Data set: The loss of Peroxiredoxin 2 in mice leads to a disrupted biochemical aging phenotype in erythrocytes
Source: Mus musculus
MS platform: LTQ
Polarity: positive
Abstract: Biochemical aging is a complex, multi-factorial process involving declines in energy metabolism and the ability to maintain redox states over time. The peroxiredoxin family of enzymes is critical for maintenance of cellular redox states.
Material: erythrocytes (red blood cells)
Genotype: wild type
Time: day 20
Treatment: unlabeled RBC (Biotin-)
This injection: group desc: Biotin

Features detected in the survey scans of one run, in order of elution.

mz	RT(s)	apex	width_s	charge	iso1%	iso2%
331.1	66	8.0e3	1	-	-	-
321.8	67	1.9e4	2	-	-	-
108.2	67	1.7e4	2	-	-	-
211.1	67	1.3e4	2	-	-	-
122.4	67	8.2e3	3	-	-	-
212.3	67	3.4e4	2	-	-	-
263.3	67	1.7e4	2	-	-	-
193.0	67	1.6e4	2	-	-	-
191.1	67	1.4e4	2	-	-	-
128.2	67	1.3e4	3	-	-	-
253.2	67	1.1e4	4	-	-	-
579.6	67	9.3e3	2	-	-	-
351.2	67	9.2e3	3	-	-	-
122.1	67	7.7e3	4	-	-	-
109.1	67	7.1e3	2	-	-	-
617.7	67	6.7e3	2	-	-	-
175.1	68	2.6e4	3	-	-	-
302.0	68	1.5e4	3	-	-	-
419.0	68	9.9e3	4	-	-	-
368.4	68	9.6e3	2	-	-	-
296.1	68	8.6e3	2	-	-	-
333.1	68	7.7e3	3	-	-	-
402.7	68	7.7e3	2	-	-	-
546.2	68	3.7e4	2	-	-	-
303.3	68	3.6e4	2	-	-	-
301.4	68	3.5e4	2	-	-	-
213.0	68	2.1e4	3	-	-	-
136.2	68	1.2e4	8	-	-	-
365.2	68	8.6e3	2	-	-	-
300.3	68	7.7e3	3	-	-	-
239.2	68	7.3e3	4	-	-	-
229.1	69	3.8e4	2	-	-	-
924.7	69	1.5e4	1	-	-	-
346.1	69	9.6e3	4	-	-	-
247.2	70	2.1e4	1	-	-	-
617.9	70	2.0e4	1	-	-	-
330.0	70	1.9e4	4	-	-	-
290.1	70	1.7e4	3	-	-	-
668.1	70	1.4e4	1	-	-	-
701.3	70	1.1e4	2	-	-	-
669.1	70	1.0e4	1	-	-	-
372.0	70	7.0e3	4	-	-	-
167.0	70	3.6e4	13	-	-	-
251.2	70	2.3e4	2	-	-	-
392.0	70	7.6e3	5	-	-	-
517.3	70	7.2e3	2	-	-	-
259.0	70	2.2e4	2	-	-	-
445.0	70	1.6e4	4	-	-	-
354.2	70	1.2e4	2	-	-	-
656.0	70	1.1e4	2	-	-	-
411.5	70	1.1e4	2	-	-	-
273.0	71	1.5e4	2	-	-	-
289.1	71	1.2e4	2	-	-	-
394.4	71	3.0e4	4	-	-	-
223.9	71	2.2e4	5	-	-	-
209.2	71	2.0e4	10	-	-	-
183.1	71	1.9e4	21	-	-	-
192.0	71	1.3e4	11	-	-	-
211.0	72	1.2e4	11	-	-	-
744.0	72	1.3e4	4	1	36	-
237.9	72	7.0e3	3	-	-	-
428.1	73	2.2e4	6	1	21	8
178.0	73	1.7e4	11	-	-	-
215.0	73	1.2e4	11	-	-	-
349.0	74	3.1e4	3	1	14	-
332.6	74	1.7e4	1	-	-	-
685.9	74	6.7e3	2	1	31	-
247.1	75	1.4e4	5	-	-	-
248.2	75	6.4e4	2	1	21	8
383.1	75	6.1e4	2	1	20	7
209.9	75	4.8e4	7	-	-	-
193.1	75	1.5e4	8	-	-	-
212.1	75	1.3e4	10	-	-	-
252.0	76	8.0e3	7	-	-	-
382.0	76	7.2e3	2	-	-	-
121.1	76	2.7e4	3	-	-	-
344.1	76	2.6e4	2	1	22	21
144.2	76	8.8e3	10	-	-	-
243.2	76	6.7e3	10	-	-	-
205.1	76	3.0e4	10	-	-	-
122.3	76	8.4e3	6	-	-	-
394.4	77	3.4e4	4	-	-	-
160.1	77	1.5e4	3	-	-	-
366.1	77	1.1e4	3	-	-	-
242.2	77	8.5e3	9	-	-	-
276.1	77	5.0e4	2	1	15	-
411.2	77	1.3e4	6	-	-	-
517.3	77	7.3e3	3	-	-	-
360.2	78	5.8e4	2	1	18	5
145.1	78	3.5e4	3	-	-	-
138.3	78	5.6e4	3	-	-	-
279.0	78	2.7e4	7	-	-	-
470.1	78	2.3e4	3	1	26	-
234.9	78	2.2e4	2	-	-	-
213.1	78	1.5e4	13	-	-	-
556.1	78	1.0e4	2	1	53	-
237.9	78	9.4e3	3	-	-	-
410.3	78	7.2e3	16	-	-	-
241.2	79	3.9e4	15	-	-	-
259.0	79	1.5e4	2	-	-	-
206.1	79	1.2e4	19	-	-	-
260.0	79	9.5e3	4	-	-	-
236.0	79	7.6e3	6	-	-	-
258.1	79	6.8e3	5	-	-	-
248.2	79	3.6e4	2	-	-	-
424.1	79	2.7e4	4	-	-	-
146.3	79	1.8e4	3	-	-	-
190.1	79	1.4e4	2	-	-	-
274.1	79	1.3e4	3	-	-	-
218.1	79	1.2e4	11	-	-	-
336.0	79	7.6e3	4	-	-	-
244.1	79	6.7e3	6	-	-	-
162.1	80	1.3e4	6	-	-	-
275.1	80	7.0e3	1	-	-	-
198.1	80	3.6e4	19	-	-	-
180.2	80	3.4e4	10	-	-	-
385.2	80	1.3e4	2	-	-	-
315.0	80	9.8e3	1	-	-	-
292.0	80	4.5e4	2	1	17	11
262.2	80	2.0e4	2	-	-	-
246.0	80	1.4e4	5	-	-	-
426.1	80	1.3e4	2	-	-	-
409.1	80	9.7e3	7	-	-	-
402.3	80	8.6e3	3	-	-	-
401.4	80	8.4e3	4	-	-	-
228.1	80	8.2e3	7	-	-	-
425.3	80	7.0e3	3	-	-	-
504.1	81	3.5e4	3	-	-	-
370.2	81	2.4e4	3	-	-	-
336.9	81	2.2e4	2	-	-	-
333.7	81	1.4e4	2	-	-	-
311.1	81	1.3e4	3	-	-	-
326.2	81	1.2e4	3	-	-	-
337.7	81	1.0e4	2	-	-	-
314.1	81	9.6e3	5	-	-	-
355.2	81	4.1e4	2	1	10	-
579.9	81	3.2e4	2	1	26	-
640.6	81	2.5e4	2	-	-	-
184.1	81	2.2e4	11	-	-	-
320.2	81	2.0e4	2	-	-	-
399.4	81	1.6e4	3	-	-	-
366.0	81	1.6e4	3	1	25	-
400.5	81	1.2e4	2	-	-	-
504.7	81	1.1e4	2	-	-	-
359.9	81	1.1e4	2	-	-	-
672.2	81	1.0e4	2	-	-	-
710.9	81	9.1e3	4	-	-	-
429.0	81	7.6e3	2	-	-	-
427.2	81	6.9e3	3	-	-	-
387.7	81	6.9e3	4	-	-	-
635.2	81	7.6e3	3	-	-	-
428.0	82	9.4e3	5	-	-	-
411.6	82	1.4e4	3	-	-	-
247.1	82	8.0e3	8	-	-	-
280.0	83	1.1e4	4	-	-	-
266.0	83	8.1e3	2	-	-	-
262.2	83	3.1e4	2	-	-	-
233.2	83	1.2e4	6	-	-	-
775.1	83	1.2e4	1	-	-	-
164.0	84	3.5e4	8	-	-	-
388.2	84	2.0e4	2	1	29	-
238.1	84	4.9e4	2	-	-	-
205.1	84	2.9e4	8	-	-	-
572.2	84	1.2e4	1	1	30	17
226.1	84	1.0e4	6	-	-	-
328.2	85	1.5e4	4	-	-	-
260.0	85	8.1e3	8	-	-	-
329.3	85	1.3e4	5	-	-	-
366.2	85	1.1e4	2	-	-	-
288.1	85	7.9e3	9	-	-	-
209.2	86	1.4e4	7	-	-	-
419.0	86	6.8e3	5	-	-	-
322.1	86	5.3e4	2	1	25	-
100.2	86	2.4e4	9	-	-	-
176.1	86	1.6e4	9	-	-	-
208.1	86	1.2e4	19	-	-	-
166.1	87	3.0e4	23	-	-	-
268.2	87	1.6e4	2	-	-	-
121.1	88	3.3e4	8	-	-	-
409.3	88	8.1e3	5	-	-	-
168.1	88	4.3e4	9	-	-	-
365.1	88	1.1e4	2	-	-	-
165.0	89	1.9e4	9	-	-	-
212.1	89	1.1e4	10	-	-	-
190.1	89	1.0e4	9	-	-	-
195.1	89	3.8e4	9	-	-	-
411.2	89	1.9e4	9	-	-	-
366.2	90	1.3e4	2	-	-	-
350.9	90	1.2e4	2	-	-	-
524.9	90	1.2e4	2	-	-	-
303.0	90	1.2e4	4	-	-	-
285.1	90	1.0e4	4	-	-	-
316.0	90	1.0e4	3	-	-	-
385.1	90	7.4e3	3	-	-	-
157.1	90	4.3e4	3	-	-	-
267.0	90	1.7e4	2	-	-	-
277.1	90	1.6e4	2	-	-	-
653.0	90	1.2e4	2	-	-	-
554.0	90	1.0e4	3	-	-	-
320.9	90	8.6e3	4	-	-	-
295.0	90	8.1e3	4	-	-	-
298.3	90	8.1e3	2	-	-	-
293.9	90	7.6e3	4	-	-	-
700.9	90	7.6e3	2	-	-	-
406.9	90	7.6e3	4	1	37	-
266.0	91	2.3e4	2	-	-	-
291.1	91	1.5e4	2	-	-	-
116.2	91	1.4e4	52	-	-	-
589.8	91	1.4e4	2	-	-	-
447.0	91	1.1e4	3	-	-	-
614.3	91	1.1e4	3	-	-	-
445.0	91	1.1e4	3	1	42	-
412.8	91	1.1e4	3	-	-	-
236.9	91	1.0e4	2	-	-	-
265.0	91	9.3e3	4	-	-	-
369.0	91	8.9e3	2	-	-	-
402.6	91	8.7e3	4	-	-	-
282.9	91	1.5e4	2	-	-	-
262.2	91	6.1e4	1	1	18	-
336.1	92	2.5e4	1	-	-	-
380.1	92	1.3e4	4	1	35	-
127.2	93	2.5e4	3	-	-	-
520.0	93	6.7e3	3	-	-	-
265.9	93	2.1e4	3	-	-	-
411.7	93	1.4e4	4	-	-	-
249.0	93	9.9e3	3	-	-	-
128.2	93	9.6e3	21	-	-	-
261.1	93	8.2e3	2	-	-	-
329.2	93	7.8e3	3	-	-	-
410.9	94	1.2e4	4	-	-	-
410.5	96	8.0e3	3	-	-	-
204.1	97	2.5e4	12	-	-	-
226.1	97	1.2e4	3	-	-	-
121.1	97	4.1e4	19	-	-	-
166.1	97	3.7e4	20	-	-	-
205.1	97	3.1e4	19	-	-	-
122.2	97	8.8e3	20	-	-	-
323.2	98	2.5e4	2	-	-	-
645.1	98	1.7e4	1	1	40	-
390.5	98	8.6e3	3	-	-	-
394.4	98	3.8e4	3	-	-	-
336.9	98	2.0e4	2	1	21	13
187.1	99	4.2e4	3	-	-	-
302.2	99	1.2e4	2	-	-	-
352.1	100	1.2e4	2	-	-	-
101.2	100	1.5e4	20	-	-	-
278.4	100	9.8e3	6	-	-	-
142.2	100	7.7e3	16	-	-	-
144.1	101	1.1e4	20	-	-	-
351.1	101	1.0e4	6	-	-	-
410.1	101	7.6e3	3	-	-	-
411.3	102	1.3e4	9	-	-	-
134.3	102	2.4e4	9	-	-	-
227.1	102	1.0e4	19	-	-	-
117.1	102	1.5e4	19	-	-	-
259.9	102	1.0e4	15	-	-	-
461.1	102	1.0e4	3	1	27	18
244.1	102	7.8e3	19	-	-	-
240.1	103	1.9e4	2	-	-	-
290.1	103	6.9e3	4	-	-	-
422.1	104	1.2e4	3	1	27	16
412.0	104	8.9e3	3	-	-	-
367.2	104	6.8e3	2	-	-	-
491.1	105	1.4e4	2	1	32	18
410.5	105	8.1e3	6	-	-	-
409.6	106	7.6e3	4	-	-	-
232.1	107	2.8e4	2	-	-	-
411.5	108	1.5e4	4	-	-	-
228.1	108	9.2e3	18	-	-	-
329.1	108	6.7e3	5	-	-	-
419.2	108	1.2e4	2	1	41	-
105.1	109	2.1e4	4	-	-	-
411.1	110	1.6e4	4	1	38	-
232.2	110	4.1e4	2	-	-	-
295.2	110	6.7e3	10	-	-	-
302.3	110	3.7e4	3	1	23	-
243.3	111	2.8e4	2	-	-	-
280.0	111	2.4e4	2	-	-	-
449.1	111	1.3e4	2	-	-	-
531.1	111	9.8e3	2	-	-	-
286.1	111	7.4e3	22	-	-	-
233.2	111	2.2e4	4	-	-	-
746.0	111	1.8e4	1	-	-	-
305.0	111	1.7e4	2	-	-	-
369.3	111	1.5e4	2	-	-	-
318.1	111	1.2e4	2	-	-	-
352.3	111	1.0e4	3	-	-	-
390.2	111	9.4e3	4	-	-	-
343.9	111	8.9e3	2	-	-	-
360.8	111	8.4e3	2	-	-	-
448.2	111	8.3e3	3	-	-	-
234.0	112	4.4e4	41	-	-	-
307.9	112	1.5e4	2	1	32	-
567.3	112	1.4e4	4	-	-	-
287.1	112	9.9e3	6	-	-	-
336.1	112	8.1e3	4	-	-	-
368.2	112	7.8e3	4	-	-	-
409.0	112	7.9e3	9	-	-	-
259.2	113	7.3e3	13	-	-	-
134.2	113	1.4e4	22	-	-	-
225.1	113	1.3e4	5	-	-	-
100.1	114	5.8e4	3	-	-	-
380.2	114	2.7e4	2	1	17	11
259.9	114	9.9e3	8	-	-	-
146.1	115	2.3e4	3	-	-	-
148.2	115	2.2e4	22	-	-	-
469.1	115	6.9e3	3	1	21	-
178.1	115	2.2e4	22	-	-	-
237.1	115	7.1e3	10	-	-	-
121.1	116	4.5e4	21	-	-	-
219.1	116	1.2e4	20	-	-	-
194.1	117	2.6e4	18	-	-	-
160.1	117	1.6e4	17	-	-	-
436.1	117	3.7e4	3	1	26	11
245.1	118	1.4e4	2	-	-	-
244.1	118	9.9e3	21	-	-	-
217.1	119	4.7e4	12	-	-	-
240.1	119	1.5e4	3	-	-	-
246.0	119	1.3e4	5	-	-	-
231.1	119	6.0e4	2	-	-	-
209.1	119	2.1e4	15	-	-	-
531.1	119	1.0e4	3	1	31	-
394.4	119	5.2e4	8	-	-	-
417.3	120	1.4e4	20	-	-	-
412.0	121	1.2e4	3	-	-	-
316.3	121	3.2e4	2	1	16	-
276.2	121	1.6e4	2	-	-	-
277.1	121	7.1e3	2	-	-	-
527.2	122	1.0e4	2	1	42	-
409.3	122	1.6e4	6	-	-	-
242.1	122	2.6e4	2	-	-	-
410.5	122	2.0e4	8	-	-	-
409.0	122	8.5e3	6	-	-	-
445.1	123	2.4e4	2	1	24	13
107.2	124	2.0e4	21	-	-	-
411.2	125	2.3e4	11	-	-	-
394.4	125	4.9e4	6	-	-	-
412.0	125	1.3e4	3	-	-	-
124.1	126	6.6e4	46	-	-	-
329.8	126	1.6e4	9	-	-	-
255.1	126	1.6e4	4	-	-	-
216.2	126	1.3e4	21	-	-	-
229.1	126	1.7e4	3	-	-	-
222.1	126	1.0e4	20	-	-	-
392.1	127	1.0e4	2	1	34	-
279.9	128	3.6e4	4	-	-	-
208.1	128	1.2e4	40	-	-	-
402.2	128	9.4e3	2	-	-	-
284.2	128	9.3e3	4	-	-	-
558.4	128	6.9e3	4	-	-	-
533.1	128	6.9e3	2	-	-	-
410.1	129	1.1e4	11	-	-	-
304.0	130	7.5e3	12	-	-	-
129.1	131	4.5e4	3	-	-	-
188.0	131	1.4e4	41	-	-	-
258.1	131	9.7e3	2	-	-	-
300.1	132	1.2e4	2	-	-	-
294.1	132	9.5e3	2	-	-	-
379.9	132	9.4e3	3	-	-	-
297.2	132	9.3e3	5	-	-	-
232.1	133	4.1e4	2	-	-	-
517.6	133	1.5e4	2	-	-	-
312.1	133	1.4e4	2	-	-	-
269.1	133	1.3e4	3	-	-	-
440.9	133	1.3e4	2	-	-	-
340.0	133	1.2e4	2	-	-	-
343.8	133	9.8e3	2	-	-	-
357.8	133	8.2e3	3	-	-	-
805.8	133	7.6e3	3	-	-	-
394.4	133	6.6e4	7	-	-	-
603.8	133	3.1e4	2	1	37	-
340.7	133	1.2e4	2	-	-	-
518.0	133	1.2e4	2	-	-	-
318.1	133	1.1e4	2	1	33	-
310.0	133	1.1e4	2	-	-	-
354.9	133	1.1e4	2	-	-	-
519.0	133	7.0e3	2	-	-	-
314.1	134	1.1e4	4	-	-	-
309.0	134	1.0e4	2	-	-	-
521.9	134	8.2e3	2	-	-	-
205.1	135	6.0e4	2	-	-	-
256.1	135	6.1e4	4	1	21	-
239.1	135	1.4e4	24	-	-	-
261.1	135	1.1e4	3	-	-	-
409.2	135	8.3e3	4	-	-	-
445.1	136	1.9e4	3	-	-	-
275.1	136	3.1e4	2	1	17	-
410.3	136	1.2e4	3	-	-	-
253.1	136	9.4e3	3	-	-	-
164.0	137	3.7e4	65	-	-	-
284.1	137	2.2e4	2	-	-	-
289.1	137	1.2e4	3	-	-	-
244.0	138	2.0e4	2	-	-	-
238.1	138	7.3e3	6	-	-	-
410.6	139	1.8e4	3	-	-	-
241.1	139	1.5e4	5	-	-	-
300.2	140	3.0e4	2	-	-	-
246.1	140	2.1e4	2	-	-	-
104.2	140	1.4e4	66	-	-	-
409.5	140	8.9e3	9	-	-	-
